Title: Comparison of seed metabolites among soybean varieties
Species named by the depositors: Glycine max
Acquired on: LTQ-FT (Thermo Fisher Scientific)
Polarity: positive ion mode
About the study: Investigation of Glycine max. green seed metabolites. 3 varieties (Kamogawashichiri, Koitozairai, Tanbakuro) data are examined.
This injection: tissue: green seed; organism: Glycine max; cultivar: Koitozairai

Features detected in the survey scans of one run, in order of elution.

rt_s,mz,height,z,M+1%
1503,610.247,9.3e2,-,-
1506,784.954,3.2e3,-,-
1506,1494.524,2.1e3,-,-
1506,1118.598,1.4e3,-,-
1506,610.213,9.7e2,-,-
1506,469.364,8.4e2,-,-
1509,810.943,2.2e3,-,-
1509,1139.565,1.0e3,-,-
1509,376.010,9.0e2,-,-
1511,1161.572,4.5e3,-,-
1511,810.897,1.9e3,-,-
1511,1141.660,1.6e3,-,-
1511,470.357,1.2e3,-,-
1514,1139.654,5.5e3,-,-
1514,266.233,2.3e3,-,-
1514,198.185,1.2e3,-,-
1514,1102.536,9.6e2,-,-
1517,1118.690,2.9e3,1,67
1517,773.749,2.6e3,-,-
1517,1123.707,1.8e3,-,-
1522,1061.554,5.5e3,-,-
1522,1075.492,2.3e3,-,-
1522,630.307,2.3e3,-,-
1522,1118.573,8.2e2,-,-
1524,1305.612,3.1e3,-,-
1524,304.638,1.4e3,-,-
1524,1101.533,1.4e3,-,-
1524,1119.556,1.1e3,-,-
1524,1119.609,9.5e2,-,-
1524,1101.826,9.0e2,-,-
1524,188.017,8.7e2,-,-
1527,1177.568,2.4e3,-,-
1527,811.465,1.5e3,-,-
1530,625.296,6.4e3,-,-
1530,611.288,1.4e3,-,-
1532,1091.565,3.0e3,-,-
1532,378.015,2.3e3,-,-
1532,266.227,9.6e2,-,-
1532,625.249,9.5e2,-,-
1535,975.518,6.8e3,1,79
1535,236.184,2.6e3,-,-
1535,772.947,1.6e3,-,-
1538,376.019,2.2e3,-,-
1538,810.393,1.7e3,-,-
1538,224.186,1.6e3,-,-
1538,540.614,1.4e3,-,-
1538,698.796,9.7e2,-,-
1538,610.233,8.7e2,-,-
1540,1161.571,6.4e3,1,68
1540,469.354,2.7e3,-,-
1540,626.280,1.7e3,-,-
1548,630.307,4.1e3,-,-
1548,378.016,2.4e3,-,-
1548,810.873,2.2e3,-,-
1548,541.283,1.3e3,-,-
1551,810.326,1.3e3,-,-
1554,363.665,5.6e3,-,-
1554,363.915,5.3e3,-,-
1554,198.185,1.2e3,-,-
1557,1379.652,3.4e3,-,-
1557,376.019,2.2e3,-,-
1557,1092.569,1.4e3,-,-
1557,377.044,1.0e3,-,-
1560,117.589,1.2e3,-,-
1560,1121.734,1.1e3,-,-
1565,698.293,5.4e3,2,67
1565,698.779,1.9e3,-,-
1568,1494.534,1.9e3,-,-
1568,380.013,9.4e2,-,-
1570,929.511,6.6e3,-,-
1570,1124.542,4.4e3,-,-
1570,1102.752,1.7e3,-,-
1570,380.022,1.6e3,-,-
1570,719.762,1.2e3,-,-
1573,1118.776,2.5e3,-,-
1573,266.232,2.3e3,-,-
1573,378.050,1.6e3,-,-
1573,522.362,1.3e3,-,-
1573,1120.690,9.4e2,-,-
1575,266.234,1.7e3,-,-
1575,811.376,1.3e3,-,-
1578,1133.745,8.1e2,-,-
1581,625.276,6.3e3,-,-
1581,1140.658,3.8e3,-,-
1581,1123.678,3.6e3,1,69
1581,810.963,1.7e3,-,-
1581,1123.708,1.5e3,-,-
1581,810.349,1.4e3,-,-
1581,405.197,1.1e3,-,-
1581,811.445,9.9e2,-,-
1583,376.019,2.4e3,-,-
1583,1118.552,1.1e3,-,-
1583,379.042,8.4e2,-,-
1586,690.327,6.8e3,2,103
1586,959.523,4.6e3,-,-
1586,625.291,1.1e3,-,-
1588,810.371,3.3e3,-,-
1588,1119.781,2.0e3,-,-
1588,188.017,1.8e3,-,-
1588,610.233,1.1e3,-,-
1591,376.019,1.6e3,-,-
1591,1102.788,1.5e3,-,-
1593,522.356,3.2e3,-,-
1593,1119.642,1.4e3,-,-
1593,376.054,1.1e3,-,-
1596,266.233,2.0e3,-,-
1596,807.168,1.7e3,-,-
1596,1102.536,1.2e3,-,-
1599,1105.498,5.8e3,-,-
1599,391.284,2.4e3,-,-
1599,807.369,2.2e3,-,-
1599,609.242,1.8e3,-,-
1599,1009.459,1.6e3,-,-
1599,379.031,1.3e3,-,-
1599,405.448,1.2e3,-,-
1599,1233.658,1.0e3,-,-
1601,1102.580,1.2e3,-,-
1604,945.507,6.7e3,-,-
1604,649.286,6.5e3,-,-
1604,666.312,4.0e3,-,-
1604,381.036,2.1e3,-,-
1604,1139.699,8.6e2,-,-
1607,966.433,3.2e3,-,-
1607,807.570,1.6e3,-,-
1607,1132.741,1.4e3,-,-
1607,611.289,1.1e3,-,-
1610,784.553,2.4e3,-,-
1610,378.015,2.4e3,-,-
1610,1141.662,1.8e3,-,-
1610,1233.384,1.1e3,-,-
1612,966.184,2.2e3,-,-
1612,1233.485,1.8e3,1,72
1612,1118.639,1.7e3,-,-
1612,810.851,1.3e3,-,-
1612,1118.862,8.5e2,-,-
1615,376.019,2.1e3,-,-
1615,1119.557,1.3e3,-,-
1618,810.393,1.7e3,-,-
1620,304.641,1.7e3,-,-
1620,1124.711,9.8e2,-,-
1623,754.329,3.3e3,-,-
1623,1119.694,1.8e3,-,-
1623,198.185,1.2e3,-,-
1623,659.841,8.2e2,-,-
1626,915.495,1.7e3,-,-
1628,1203.579,5.5e3,1,62
1628,540.947,3.4e3,-,-
1628,784.755,2.5e3,-,-
1628,609.268,2.1e3,-,-
1628,1203.639,1.2e3,-,-
1628,1118.599,8.2e2,-,-
1631,380.022,1.4e3,-,-
1631,611.287,1.2e3,-,-
1634,609.295,3.6e3,-,-
1634,646.804,3.0e3,-,-
1634,378.016,2.5e3,-,-
1634,1061.557,1.6e3,-,-
1634,626.279,1.5e3,-,-
1634,224.186,1.4e3,-,-
1634,811.942,8.9e2,-,-
1636,376.019,2.4e3,-,-
1636,810.873,2.1e3,-,-
1636,470.357,9.4e2,-,-
1639,1144.566,3.2e3,1,53
1639,1086.605,2.0e3,-,-
1639,266.234,1.9e3,-,-
1639,266.227,1.0e3,-,-
1642,813.464,6.3e3,-,-
1642,1160.579,5.5e3,-,-
1642,1085.521,5.4e3,1,49
1642,609.266,1.9e3,-,-
1644,1261.606,3.6e3,-,-
1644,810.396,1.7e3,-,-
1644,980.688,1.5e3,-,-
1644,496.306,1.2e3,-,-
1644,811.375,1.1e3,-,-
1644,625.292,1.0e3,-,-
1647,496.340,5.9e3,-,-
1647,540.613,2.8e3,-,-
1647,377.041,2.5e3,-,-
1650,497.343,4.1e3,-,-
1650,496.351,1.2e3,-,-
1652,727.844,5.0e3,-,-
1655,975.389,2.2e3,-,-
1655,198.185,1.3e3,-,-
1655,224.186,1.2e3,-,-
1655,378.050,1.1e3,-,-
1658,1438.099,6.8e3,2,120
1658,719.065,2.0e3,-,-
1658,496.323,1.8e3,-,-
1658,496.359,1.1e3,-,-
1660,719.296,6.5e3,2,76
1660,719.368,5.2e3,2,68
1660,1437.369,4.6e3,2,126
1660,1437.446,3.3e3,2,180
1660,504.172,2.3e3,-,-
1660,719.047,2.0e3,-,-
1660,719.246,1.4e3,-,-
1660,1103.761,1.1e3,-,-
1663,1107.562,6.9e3,1,66
1663,975.453,3.7e3,-,-
1663,1447.175,3.0e3,-,-
1663,331.102,2.6e3,-,-
1663,975.422,2.4e3,-,-
1663,376.048,2.3e3,-,-
1663,975.587,1.8e3,-,-
1663,1103.671,1.1e3,-,-
1665,728.347,3.0e3,-,-
1665,249.206,2.3e3,-,-
1665,1101.577,1.8e3,-,-
1665,1102.616,1.7e3,-,-
1668,378.015,2.9e3,-,-
1668,1119.778,1.9e3,-,-
1668,1119.650,1.1e3,-,-
1671,378.041,3.3e3,-,-
1671,266.232,2.2e3,-,-
1674,376.019,2.7e3,-,-
1674,1102.791,1.6e3,-,-
1674,610.297,1.1e3,-,-
1676,810.893,1.7e3,-,-
1676,496.307,1.5e3,-,-
1679,1363.657,1.8e3,-,-
1679,1118.639,1.8e3,-,-
1679,609.242,1.5e3,-,-
1682,378.015,2.3e3,-,-
1682,376.018,2.1e3,-,-
1682,378.050,1.3e3,-,-
1682,1102.577,1.2e3,-,-
1684,1422.527,4.5e3,-,-
1684,711.299,4.5e3,-,-
1684,1431.681,3.2e3,-,-
1684,331.102,2.4e3,-,-
1684,1422.379,1.6e3,-,-
1684,626.280,1.4e3,-,-
1687,945.507,5.4e3,-,-
1687,1408.154,3.9e3,2,253
1687,813.465,3.3e3,-,-
1687,1414.594,2.3e3,-,-
1687,1119.817,2.0e3,-,-
1687,1102.829,1.2e3,-,-
1687,380.026,1.0e3,-,-
1690,1245.596,3.9e3,-,-
1690,1102.541,1.5e3,-,-
1690,304.639,1.0e3,-,-
1693,1083.460,5.1e3,1,63
1693,1494.547,1.6e3,-,-
1693,1083.377,1.4e3,-,-
1698,540.947,3.0e3,-,-
1698,376.019,2.3e3,1,27
1698,1118.552,1.1e3,1,83
1701,1123.679,3.3e3,-,-
1701,1103.572,2.6e3,-,-
1706,687.291,4.6e3,-,-
1706,378.016,2.3e3,-,-
1706,1119.692,2.0e3,-,-
1706,380.042,1.5e3,-,-
1706,687.775,9.8e2,-,-
1709,773.549,2.5e3,-,-
1709,266.233,2.1e3,-,-
1709,198.185,1.3e3,-,-
1709,811.446,1.1e3,-,-
1711,811.419,6.7e3,-,-
1711,1139.654,4.8e3,-,-
1711,304.639,1.4e3,-,-
1711,1132.755,9.9e2,-,-
1714,1141.660,1.2e3,-,-
1714,1123.710,1.1e3,-,-
1717,235.186,1.2e3,-,-
1719,939.495,3.0e3,-,-
1719,1333.646,2.3e3,-,-
1722,1408.681,5.0e3,-,-
1722,810.441,2.4e3,-,-
1722,376.019,2.2e3,-,-
1722,485.287,2.1e3,-,-
1722,810.852,2.1e3,-,-
1722,810.828,1.4e3,-,-
1725,382.029,1.4e3,-,-
1725,497.344,1.1e3,-,-
1725,625.250,1.0e3,-,-
1728,1031.542,4.1e3,-,-
1728,1088.541,3.7e3,-,-
1728,784.457,2.3e3,-,-
1728,784.552,1.5e3,-,-
1728,198.185,1.0e3,-,-
1731,378.039,3.4e3,-,-
1731,378.016,2.4e3,-,-
1731,609.229,1.5e3,-,-
1733,1083.505,4.3e3,-,-
1733,469.354,3.1e3,-,-
1733,1124.680,2.3e3,-,-
1733,524.372,2.2e3,-,-
1736,810.397,1.1e3,-,-
1736,811.374,1.1e3,-,-
1739,609.269,2.0e3,-,-
1739,541.282,1.9e3,-,-
1739,551.351,1.5e3,-,-
1739,1119.778,1.4e3,-,-
1739,1102.556,1.2e3,-,-
1739,1139.614,9.1e2,-,-
1742,783.454,3.4e3,-,-
1742,1246.496,3.3e3,-,-
1742,376.032,2.3e3,-,-
1742,377.031,9.8e2,-,-
1745,1119.644,1.5e3,-,-
1745,376.013,8.3e2,-,-
1747,1102.620,1.5e3,-,-
1747,188.017,1.0e3,-,-
1750,813.397,1.5e3,-,-
1750,378.050,9.8e2,-,-
1750,811.445,9.4e2,-,-
1750,377.044,8.6e2,-,-
1752,945.507,6.2e3,1,66
1752,1275.882,5.5e3,3,132
1752,1277.001,5.1e3,-,-
1752,638.322,4.8e3,2,53
1752,1285.624,4.6e3,-,-
1752,637.777,4.2e3,2,109
1752,637.791,3.5e3,-,-
1752,813.420,3.1e3,-,-
1752,1286.125,2.9e3,-,-
1752,504.171,2.7e3,-,-
1752,331.103,2.6e3,-,-
1752,1275.343,2.5e3,3,347
1752,378.029,2.5e3,-,-
1752,1102.583,1.7e3,-,-
1755,1275.780,2.8e3,1,115
1755,813.492,2.3e3,-,-
1755,236.185,1.4e3,-,-
1755,379.032,1.1e3,-,-
1755,714.519,9.9e2,-,-
1758,638.778,1.8e3,-,-
1763,376.019,2.7e3,-,-
1763,1102.751,2.0e3,-,-
1763,626.280,1.9e3,-,-
1763,376.053,9.3e2,-,-
1763,715.510,8.3e2,-,-
1766,378.016,2.4e3,-,-
1766,810.395,1.6e3,-,-
1766,198.185,8.5e2,-,-
1769,304.634,1.7e3,-,-
1771,1123.677,4.0e3,-,-
1771,1118.775,2.2e3,-,-
1771,1132.741,1.8e3,1,72
1771,304.639,1.3e3,-,-
1774,266.233,1.6e3,-,-
1777,1061.552,6.6e3,-,-
1777,810.892,1.2e3,-,-
1777,1102.828,1.1e3,-,-
1779,915.497,3.4e3,-,-
1779,783.479,3.0e3,-,-
1779,623.315,2.8e3,1,59
1779,623.790,2.4e3,-,-
1779,1247.710,2.2e3,-,-
1779,1104.705,1.5e3,-,-
1779,810.963,1.5e3,-,-
1779,623.259,1.5e3,-,-
1779,810.326,1.4e3,-,-
1782,1247.053,4.7e3,2,86
1782,1079.555,4.6e3,-,-
1782,1245.885,4.5e3,2,135
1782,1114.556,4.0e3,-,-
1782,1263.121,4.0e3,2,155
1782,783.412,3.5e3,1,43
1782,622.771,3.5e3,2,43
1782,1254.559,3.1e3,-,-
1782,623.327,2.8e3,2,66
1782,1245.810,2.7e3,3,331
1782,622.785,2.5e3,-,-
1782,623.775,2.1e3,-,-
1782,623.023,1.5e3,-,-
1782,378.005,1.0e3,-,-
1784,1101.578,1.8e3,-,-
1784,380.042,1.6e3,-,-
1784,783.371,1.5e3,-,-
1784,1119.559,1.4e3,-,-
1784,1102.790,1.4e3,-,-
1784,1118.598,1.2e3,-,-
1787,378.016,2.3e3,-,-
1787,379.045,1.2e3,-,-
1787,811.380,9.1e2,-,-
1790,249.206,1.6e3,-,-
1793,941.511,5.3e3,-,-
1793,810.942,2.1e3,-,-
1793,810.350,1.3e3,-,-
1793,784.954,1.2e3,-,-
1795,1140.657,3.4e3,-,-
1795,309.998,8.7e2,-,-
1798,1032.575,5.9e3,-,-
1798,1015.548,5.4e3,-,-
1798,883.507,3.7e3,-,-
1798,737.448,3.4e3,-,-
1798,1085.556,2.0e3,-,-
1798,1133.746,1.6e3,-,-
1798,382.030,1.4e3,-,-
1798,1118.552,1.0e3,-,-
1798,1125.681,9.2e2,-,-
1801,1119.776,1.6e3,-,-
1803,562.323,2.1e3,-,-
1803,1101.786,1.8e3,-,-
1803,545.295,1.6e3,-,-
